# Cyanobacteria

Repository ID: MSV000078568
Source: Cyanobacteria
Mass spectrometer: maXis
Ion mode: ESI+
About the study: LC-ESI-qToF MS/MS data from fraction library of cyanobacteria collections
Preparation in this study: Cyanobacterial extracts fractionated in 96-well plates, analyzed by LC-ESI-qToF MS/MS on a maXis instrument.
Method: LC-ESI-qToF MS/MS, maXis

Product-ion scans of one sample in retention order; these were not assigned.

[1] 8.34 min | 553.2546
<peak_mz>553.256 551.355 288.921 528.188 516.814 483.313 445.357 537.999 447.320 531.950 551.325 137.058 483.874 277.224 549.336 126.095 286.321 417.383</peak_mz>
<intensity>100 16 7 6 5 5 5 5 5 5 5 5 5 5 5 4 4 4</intensity>

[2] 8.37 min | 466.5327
<peak_mz>466.532 129.983 265.167 211.079 409.335 410.217 431.368 159.080 159.115 373.288 385.171 405.314 145.107 426.307 262.077 270.322 287.934 464.785</peak_mz>
<intensity>100 8 8 7 7 6 6 6 6 6 6 6 5 5 5 5 5 5</intensity>

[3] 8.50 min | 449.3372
<peak_mz>449.339 408.208 370.065 270.843 369.678 131.083 332.150 341.042 387.334 447.272 447.325</peak_mz>
<intensity>100 11 9 9 9 8 8 7 7 7 5</intensity>

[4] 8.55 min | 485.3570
<peak_mz>485.360 445.314 444.232 482.266 356.913 440.310 161.133 256.001 409.359 306.199 439.083 222.956 238.985 269.070 361.830 464.330 446.303 483.299</peak_mz>
<intensity>100 23 13 11 11 10 10 10 10 9 9 9 9 9 9 8 8 8</intensity>

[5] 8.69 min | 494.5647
<peak_mz>494.565 288.926 226.953 492.540 424.902 492.356 322.247 437.663 188.100 381.870 459.429 268.297 379.242 492.437 144.075 204.106 216.057 121.069</peak_mz>
<intensity>100 10 9 8 7 7 6 6 5 5 5 5 5 5 5 5 5 5</intensity>

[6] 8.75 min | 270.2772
<peak_mz>270.278 141.130 148.088 236.132 84.866 121.106 223.203 164.071 162.969 208.134</peak_mz>
<intensity>100 9 8 8 7 7 7 6 6 6</intensity>

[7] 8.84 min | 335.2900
<peak_mz>335.292 333.209 293.158 316.219 268.969 276.225 290.683 279.160 261.141 266.923 332.347 129.992 221.968 256.310 301.097 193.817 207.134 266.179</peak_mz>
<intensity>100 12 7 6 5 5 5 5 4 4 4 4 4 4 4 4 4 4</intensity>

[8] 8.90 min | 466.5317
<peak_mz>466.533 425.338 325.255 343.153 265.961 414.238 121.097 217.157 331.932 287.204 167.003 361.084 463.302 325.168 243.287 434.528 135.078 189.017</peak_mz>
<intensity>100 9 6 6 6 6 5 5 5 5 5 5 5 4 4 4 4 4</intensity>

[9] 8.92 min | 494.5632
<peak_mz>494.564 242.284 491.312 226.952 288.929 471.312 249.190 491.345 201.990 237.109 340.222 431.062 379.156 271.901 141.971 261.955 469.379 295.220</peak_mz>
<intensity>100 10 9 9 8 5 5 5 5 5 5 5 4 4 4 4 4 4</intensity>

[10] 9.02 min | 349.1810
<peak_mz>349.183 347.259 347.176 291.991 347.303 141.126 272.296 175.146 271.141 287.232 247.137 158.960 235.076 169.093 148.935 192.915 329.201 141.181</peak_mz>
<intensity>100 21 15 14 14 12 11 11 11 11 10 10 10 10 9 9 9 9</intensity>

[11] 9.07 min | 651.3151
<peak_mz>651.318 589.283 561.288 590.292 226.949 649.455 591.295 362.931 602.308 446.886 647.429 573.288 592.301 371.161 561.405 649.344 562.299 219.098</peak_mz>
<intensity>100 11 8 8 7 6 5 5 4 4 4 3 3 3 3 3 3 3</intensity>

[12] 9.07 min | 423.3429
<peak_mz>423.346 161.098 145.102 123.125 165.129 220.936 193.202 253.200 189.164 161.133 199.138 325.262 391.344 127.114 241.194 295.197 147.119 176.024</peak_mz>
<intensity>100 16 12 11 10 10 10 10 9 9 9 9 9 9 9 9 8 8</intensity>

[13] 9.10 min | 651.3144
<peak_mz>651.319 561.280 591.293 589.284 226.950 562.286 633.308 269.074 590.291 602.293 547.273 149.095 174.036 574.301 184.898 355.276 371.184 382.306</peak_mz>
<intensity>100 30 28 23 18 12 10 9 9 9 9 9 9 9 8 8 8 8</intensity>

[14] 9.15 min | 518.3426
<peak_mz>518.344 500.335 270.316 516.621 515.455 215.016 473.338 485.360 443.998 334.266 277.087 449.350 475.336 516.232 196.032 389.064 516.332 370.104</peak_mz>
<intensity>100 29 29 22 21 20 20 20 19 18 17 17 17 17 17 17 17 17</intensity>

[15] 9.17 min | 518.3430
<peak_mz>518.349 221.068 208.060 276.087 500.340 283.202 162.047 243.940 253.054 516.342 436.315 501.319 177.164 381.303 516.843 362.918 318.134 483.433</peak_mz>
<intensity>100 55 47 46 34 33 32 32 32 32 29 29 28 26 26 25 25 25</intensity>

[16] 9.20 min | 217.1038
<peak_mz>217.106 215.128 215.093 183.121 174.110 156.084 184.995 189.108 158.062 144.138 128.036 176.103</peak_mz>
<intensity>100 12 11 10 8 8 7 7 6 5 5 5</intensity>

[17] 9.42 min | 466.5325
<peak_mz>466.533 463.353 464.351 463.776 265.954 207.199 385.233 432.365 464.276 193.089 279.093 240.273 125.140 424.832 264.928 339.690 329.262 333.206</peak_mz>
<intensity>100 10 4 3 2 2 2 2 2 2 2 2 2 2 2 2 2 1</intensity>

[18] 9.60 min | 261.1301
<peak_mz>261.130 259.282 220.883 180.796 259.127 202.862 245.113</peak_mz>
<intensity>100 14 10 10 9 7 7</intensity>

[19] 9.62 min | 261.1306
<peak_mz>261.130 259.087 259.282 218.200 259.031 258.278 188.987 237.109 241.162 259.149 184.916 131.005 190.976 208.140 241.273 199.137 242.158 247.102</peak_mz>
<intensity>100 8 7 5 5 4 4 4 4 4 4 4 4 4 4 3 3 3</intensity>

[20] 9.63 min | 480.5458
<peak_mz>480.550 233.126 348.807 323.065 158.964 168.067 477.272 161.135 400.089 151.079 347.901 478.229 265.179 137.070 441.295 478.529 443.300 344.871</peak_mz>
<intensity>100 8 8 8 7 7 7 6 6 6 6 6 6 6 6 6 5 5</intensity>

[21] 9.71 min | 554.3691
<peak_mz>554.372 551.357 552.389 185.130 254.169 145.023 525.332 371.099 258.260 263.135 386.292 552.340 252.873 267.104 535.439 311.058 551.861 543.370</peak_mz>
<intensity>100 31 16 14 14 10 10 9 9 9 9 9 9 9 9 9 9 8</intensity>

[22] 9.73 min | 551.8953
<peak_mz>243.178 543.375 467.018 551.889 177.164 192.945 519.963 177.111 117.072 282.893 515.438 215.094 481.256 236.126 265.137 356.206 258.122 311.304</peak_mz>
<intensity>100 93 64 64 60 60 60 57 56 56 54 53 51 49 48 47 45 45</intensity>

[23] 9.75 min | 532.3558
<peak_mz>532.354 530.388 521.379 236.054 210.114 469.786 324.170 166.093 486.296 328.921 179.961 347.295 497.415 530.518 235.080 398.815 403.359 400.307</peak_mz>
<intensity>100 14 13 12 10 10 10 9 9 9 9 9 8 8 8 8 8 8</intensity>

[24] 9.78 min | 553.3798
<peak_mz>553.378 551.354 551.833 550.620 481.258 506.338 151.038 537.365 550.343 116.111 174.159 538.496 551.621 532.536 296.109 470.288 199.123 485.367</peak_mz>
<intensity>100 20 15 11 10 10 9 9 9 9 9 9 9 8 8 8 8 8</intensity>

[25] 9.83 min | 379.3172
<peak_mz>379.317 377.302 109.100 239.795 336.842 376.969 157.100 208.812 359.240 340.174 323.226 267.869 128.956 311.083 226.947</peak_mz>
<intensity>100 33 9 8 8 7 7 7 7 6 6 6 6 6 5</intensity>

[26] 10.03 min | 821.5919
<peak_mz>821.594 226.955 329.251 686.788 158.963 280.885 323.097 455.375 107.968 200.978 265.967 265.166 547.271 788.136 557.798 525.022 155.180 288.924</peak_mz>
<intensity>100 13 10 10 9 8 8 8 7 7 7 7 7 7 7 7 7 7</intensity>

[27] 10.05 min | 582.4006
<peak_mz>582.403 226.950 158.962 568.401 579.380 580.359 283.007 494.563 580.435 380.211 481.552 493.717 232.131 446.904 404.917 580.734 243.943 447.910</peak_mz>
<intensity>100 28 14 12 12 12 9 9 9 8 8 8 8 8 8 8 8 8</intensity>

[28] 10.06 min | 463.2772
<peak_mz>195.063 165.093 379.741 297.214 337.171 415.365 242.286 460.231 207.005 329.244 270.306 377.874 461.256 135.101 161.980 289.269 209.152 375.178</peak_mz>
<intensity>100 88 88 86 86 78 76 73 69 69 68 66 66 64 64 64 63 61</intensity>

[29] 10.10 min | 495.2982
<peak_mz>495.299 226.951 362.924 158.963 453.779 288.922 492.552 493.559 186.122 403.431 428.870 469.274 386.245 183.972 452.402 473.478 492.191 294.935</peak_mz>
<intensity>100 7 3 2 1 1 1 1 1 1 1 1 1 1 1 1 1 1</intensity>

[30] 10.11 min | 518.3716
<peak_mz>473.316 451.370 361.192 518.374 474.327 305.127 516.559 515.343 362.200 417.262 163.137 283.120 452.368 475.312 515.992 317.100 473.413 502.975</peak_mz>
<intensity>100 70 64 54 43 39 35 32 31 31 26 26 23 23 23 22 22 22</intensity>

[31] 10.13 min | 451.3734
<peak_mz>451.376 413.265 449.272 226.957 414.274 413.346 283.073 410.123 437.124 449.163 336.853 275.070 369.231 431.351 228.232 337.123 433.337 412.250</peak_mz>
<intensity>100 7 3 3 3 3 3 3 3 3 2 2 2 2 2 2 2 2</intensity>

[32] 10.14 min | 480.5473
<peak_mz>480.551 156.947 413.267 414.270 477.229 133.082 226.943 134.964 151.123 373.222 355.226 172.119 286.708 444.323 384.705 446.087 310.837 446.781</peak_mz>
<intensity>100 2 2 1 1 1 1 1 1 1 1 1 1 1 1 1 1 1</intensity>

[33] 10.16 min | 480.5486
<peak_mz>480.549 333.352 400.819 477.234 415.215 193.028 158.970 270.316 441.302 387.307 184.881 477.315 257.302 413.265</peak_mz>
<intensity>100 7 6 6 6 6 6 6 5 5 5 5 5 4</intensity>

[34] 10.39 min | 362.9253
<peak_mz>226.950 158.962 361.144 361.230 361.203 228.950 227.951 159.970 287.315 361.273 108.046 296.859 323.150 360.320 263.205 323.017 158.914 141.990</peak_mz>
<intensity>100 30 12 9 8 7 6 6 5 5 5 5 4 4 4 4 4 4</intensity>

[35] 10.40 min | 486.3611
<peak_mz>486.361 484.263 476.306 452.135 192.942 371.155 232.127 438.356 349.178 226.953 463.055 449.341 467.387 177.113 453.787 372.364 483.283</peak_mz>
<intensity>100 45 38 34 33 32 29 27 27 26 26 25 24 24 24 23 18</intensity>

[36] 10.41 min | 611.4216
<peak_mz>611.425 135.004 106.947 470.378 566.607 609.387 479.341 608.928 226.953 283.254 362.946 609.458 442.931 46.030 517.256 344.771 501.240 583.887</peak_mz>
<intensity>100 12 10 10 10 10 9 9 9 9 9 9 9 9 8 8 8 8</intensity>

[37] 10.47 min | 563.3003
<peak_mz>563.301 535.306 447.210 535.265 430.908 226.949 158.961 561.282 434.243 362.929 433.199 536.306 461.226 294.942 508.269 495.252 536.269 507.274</peak_mz>
<intensity>100 19 19 13 11 10 10 10 10 10 9 9 7 7 7 6 6 6</intensity>

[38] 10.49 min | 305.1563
<peak_mz>305.157 303.156 303.230 226.870 234.158</peak_mz>
<intensity>100 20 9 7 6</intensity>

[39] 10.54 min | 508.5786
<peak_mz>508.581 371.158 442.300 439.149 239.151 269.151 351.231 505.510 167.026 226.949 236.157 421.222 306.895 443.359 505.372 437.220 506.539 323.999</peak_mz>
<intensity>100 16 15 14 12 12 12 11 10 10 10 10 9 9 9 9 9 9</intensity>

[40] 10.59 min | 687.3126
<peak_mz>687.313 685.436 684.437 683.436 226.952 642.296 158.962 643.274 542.231 527.206 486.895 559.364 529.202 641.273 232.128 214.153 235.130 407.087</peak_mz>
<intensity>100 30 26 25 16 13 12 10 7 7 7 6 6 6 6 6 6 6</intensity>

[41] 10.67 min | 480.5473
<peak_mz>480.548 441.296 442.304 178.911 368.997 228.268 248.051 478.270 256.293 270.312 420.364 443.229 477.275 245.001 440.510 459.325 214.153 325.107</peak_mz>
<intensity>100 23 12 6 6 6 5 5 5 5 5 5 5 4 4 4 4 4</intensity>

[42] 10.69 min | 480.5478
<peak_mz>480.550 441.298 442.300 478.276 477.486 477.329 413.258 256.966 298.172 135.903 353.256 169.000 441.045 253.149 413.226 216.033 478.726 158.963</peak_mz>
<intensity>100 25 10 4 3 3 3 3 3 3 3 3 3 2 2 2 2 2</intensity>

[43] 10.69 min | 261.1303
<peak_mz>261.131 259.279 259.086 259.147 183.795 224.140 180.943 259.119</peak_mz>
<intensity>100 8 8 7 5 5 5 4</intensity>

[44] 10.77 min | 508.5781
<peak_mz>508.581 441.290 506.525 506.324 506.580 306.895 142.059 274.955 371.163 486.872 155.063 228.123 268.955 232.980 451.788 413.233 389.211 412.121</peak_mz>
<intensity>100 17 13 13 9 9 8 8 7 7 7 7 7 6 6 6 6 6</intensity>

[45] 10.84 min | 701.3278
<peak_mz>701.330 226.951 430.915 158.963 656.297 362.923 541.216 566.886 498.900 556.239 559.270 509.200 657.296 523.218 600.261 655.279 634.876 310.908</peak_mz>
<intensity>100 40 35 19 14 12 12 12 10 10 10 8 7 7 6 6 6 5</intensity>

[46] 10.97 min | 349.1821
<peak_mz>349.183 347.254 100.873 226.947 237.109 346.211 347.182 280.068</peak_mz>
<intensity>100 14 9 8 7 7 6 6</intensity>

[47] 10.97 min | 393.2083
<peak_mz>393.209 226.948 158.966 174.943 120.987 306.888 348.871 346.799 391.238 362.189 305.214</peak_mz>
<intensity>100 11 9 8 8 8 7 7 7 6 5</intensity>

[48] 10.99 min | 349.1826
<peak_mz>349.184 347.247 347.125 312.669 188.979 347.172 181.080 283.011 149.025 329.352</peak_mz>
<intensity>100 11 10 9 8 8 7 7 7 6</intensity>

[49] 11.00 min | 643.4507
<peak_mz>643.458 640.447 640.944 226.951 640.574 371.162 639.418 641.051 283.255 639.671 239.207 271.088 430.925 336.262 336.930 383.252 641.438 641.308</peak_mz>
<intensity>100 55 27 23 20 14 13 13 12 12 10 10 10 10 10 10 10 9</intensity>

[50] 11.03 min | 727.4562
<peak_mz>727.458 685.437 226.951 686.439 592.799 252.871 141.107 583.787 153.889 276.029 122.102 347.155 320.866 524.466 234.118 253.881 418.771 683.469</peak_mz>
<intensity>100 23 20 16 15 13 12 10 10 9 8 8 8 8 8 7 7 7</intensity>

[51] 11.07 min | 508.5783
<peak_mz>508.580 441.296 226.949 506.574 469.365 306.887 439.138 504.304 405.024 437.242 158.959 442.876 506.526 371.154 185.886 141.052 433.740 155.053</peak_mz>
<intensity>100 12 11 8 7 7 6 6 5 5 5 4 4 4 4 4 4 4</intensity>

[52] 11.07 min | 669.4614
<peak_mz>669.460 226.951 667.401 158.962 362.929 430.907 283.257 236.902 251.122 455.285 605.357 469.368 500.890 650.973 659.011 359.220 371.171 371.236</peak_mz>
<intensity>100 39 20 15 14 13 12 10 9 9 9 8 8 8 8 8 8 8</intensity>

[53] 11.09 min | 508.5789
<peak_mz>508.581 226.951 441.300 442.306 256.300 306.899 469.322 372.159 506.346 371.159 505.310 470.327 485.657 506.564 149.092 402.977 308.851 402.929</peak_mz>
<intensity>100 8 8 6 5 5 5 5 5 5 5 5 4 4 4 4 4 4</intensity>

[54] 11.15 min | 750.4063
<peak_mz>709.378 711.378 710.381 712.375 226.950 747.859 695.330 669.959 494.564 750.407 693.357 430.909 683.415 747.520 748.536 379.743 282.313 748.855</peak_mz>
<intensity>100 64 45 32 22 18 16 15 13 13 13 11 11 11 11 10 10 10</intensity>

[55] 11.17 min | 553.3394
<peak_mz>497.277 498.276 551.358 441.214 550.624 216.913 499.286 551.630 442.218 550.436 235.050 449.136 496.297 383.695 385.157 256.263 443.220 508.539</peak_mz>
<intensity>100 51 30 13 12 9 8 7 5 5 5 5 5 4 4 4 4 4</intensity>

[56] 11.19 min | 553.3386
<peak_mz>497.279 498.284 551.356 550.628 499.284 553.345 442.222 551.833 551.633 226.952 460.363</peak_mz>
<intensity>100 40 14 9 6 6 4 3 3 3 2</intensity>

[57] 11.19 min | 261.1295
<peak_mz>261.131 259.281 259.080 259.120 259.057 178.989 259.032</peak_mz>
<intensity>100 9 6 5 5 4 4</intensity>

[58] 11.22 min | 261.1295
<peak_mz>261.132 259.117 259.026 259.086 259.287 205.129 216.900 192.957 218.154 192.871 243.086 106.949 164.102 219.856 233.113 201.035 219.098</peak_mz>
<intensity>100 4 3 3 2 2 2 2 2 1 1 1 1 1 1 1 1</intensity>

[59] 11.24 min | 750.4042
<peak_mz>709.378 711.378 710.383 712.380 693.352 750.408 746.851 695.362 226.947 713.389 747.870 694.358 617.487 158.959</peak_mz>
<intensity>100 59 57 25 7 7 5 4 4 3 3 3 3 2</intensity>

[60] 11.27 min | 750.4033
<peak_mz>709.380 711.379 710.382 712.381 693.347 713.387 695.348 226.951 750.409 694.353 653.320 158.963</peak_mz>
<intensity>100 60 51 20 6 5 4 3 3 2 2 2</intensity>

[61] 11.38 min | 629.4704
<peak_mz>629.478 362.927 394.208 217.164 566.898 627.481 269.299 626.590 573.447 423.276 626.266 626.431 555.418 627.517 627.577 227.959 592.869 156.986</peak_mz>
<intensity>100 12 9 8 8 8 7 7 7 7 6 6 6 6 6 6 6 6</intensity>

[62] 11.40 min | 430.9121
<peak_mz>226.952 429.373 158.964 165.091 429.317 362.923 294.940 320.870 131.085 184.889 428.266 301.863 141.017 351.261 176.088 341.328 364.263 164.117</peak_mz>
<intensity>100 35 31 22 13 10 8 7 7 7 7 6 6 6 6 6 6 5</intensity>

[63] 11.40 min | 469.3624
<peak_mz>469.364 467.237 467.537 265.962 466.532 232.100 113.955 317.905 467.780 350.385 235.169 369.237 398.196 335.225 399.186 466.811 253.148 466.303</peak_mz>
<intensity>100 23 20 18 14 10 9 9 9 9 9 9 9 9 9 8 8 8</intensity>

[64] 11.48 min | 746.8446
<peak_mz>709.381 710.385 711.381 693.351 694.354</peak_mz>
<intensity>100 32 12 6 2</intensity>

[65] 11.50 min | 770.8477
<peak_mz>226.950 566.894 430.914 473.074 498.900 417.010 158.964 362.931 634.878 401.217 227.959 474.061 289.205 366.859 498.807 767.482 702.402 229.083</peak_mz>
<intensity>100 29 27 27 25 20 17 13 11 11 10 10 9 9 8 8 8 8</intensity>

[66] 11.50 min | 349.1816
<peak_mz>349.182 347.255 239.167 283.141 232.128 309.225 137.082 278.977 304.279 316.329 223.069 216.926 347.178</peak_mz>
<intensity>100 10 7 6 5 5 5 5 5 5 4 4 4</intensity>

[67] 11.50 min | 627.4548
<peak_mz>627.462 625.464 624.629 624.422 271.901 311.322 430.931 326.027 420.777 291.188 216.036 218.085 283.262 625.536 340.346 495.249 256.954 317.235</peak_mz>
<intensity>100 24 17 13 11 10 9 9 9 9 8 8 8 8 8 8 8 8</intensity>

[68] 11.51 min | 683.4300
<peak_mz>683.430 680.596 226.950 613.333 681.602 614.357 680.459 681.411 269.015 480.749 253.196 227.944 386.355 311.301 228.163 499.893 162.127 347.799</peak_mz>
<intensity>100 30 26 24 17 12 12 12 11 11 11 10 10 10 10 10 10 10</intensity>

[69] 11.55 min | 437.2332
<peak_mz>437.236 320.861 103.863 321.135 435.237 214.256 149.024 354.971 113.133 226.956 434.187 140.033 435.338 252.872 304.890 371.179 372.157 377.193</peak_mz>
<intensity>100 15 10 10 10 10 9 9 9 9 8 8 8 8 8 8 8 8</intensity>

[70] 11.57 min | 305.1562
<peak_mz>305.159 198.876 287.190 260.230 235.142 263.173 303.117 159.901 235.921</peak_mz>
<intensity>100 11 10 9 8 8 8 7 7</intensity>

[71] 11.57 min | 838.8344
<peak_mz>226.949 566.882 702.868 158.960 634.895 498.906 430.912 798.310 367.068 770.860 475.464 469.291 837.253 771.482 494.556 836.681 388.846 294.933</peak_mz>
<intensity>100 42 31 16 14 11 10 10 10 10 9 9 9 9 9 8 8 8</intensity>

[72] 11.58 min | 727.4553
<peak_mz>727.459 686.417 226.950 685.431 430.918 320.869 404.911 352.891 388.858 158.969 292.231 344.796 709.414 142.075 236.147 239.967 694.475 286.907</peak_mz>
<intensity>100 20 19 17 11 10 10 10 10 9 9 9 9 8 8 8 8 8</intensity>

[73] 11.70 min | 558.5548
<peak_mz>558.560 216.924 226.952 352.902 556.570 354.892 556.844 284.907 555.845 303.075 555.387 294.943 229.195 174.938 289.211 149.022 362.922 423.980</peak_mz>
<intensity>100 23 23 19 18 17 16 15 13 12 11 11 10 9 9 9 9 9</intensity>

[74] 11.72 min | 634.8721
<peak_mz>226.949 430.916 362.925 158.964 631.485 632.485 498.894 536.577 632.424 363.924 363.250 431.919 452.356 566.888 265.961 294.937 364.926 87.870</peak_mz>
<intensity>100 82 73 58 26 19 15 15 15 13 12 11 11 11 11 11 11 10</intensity>
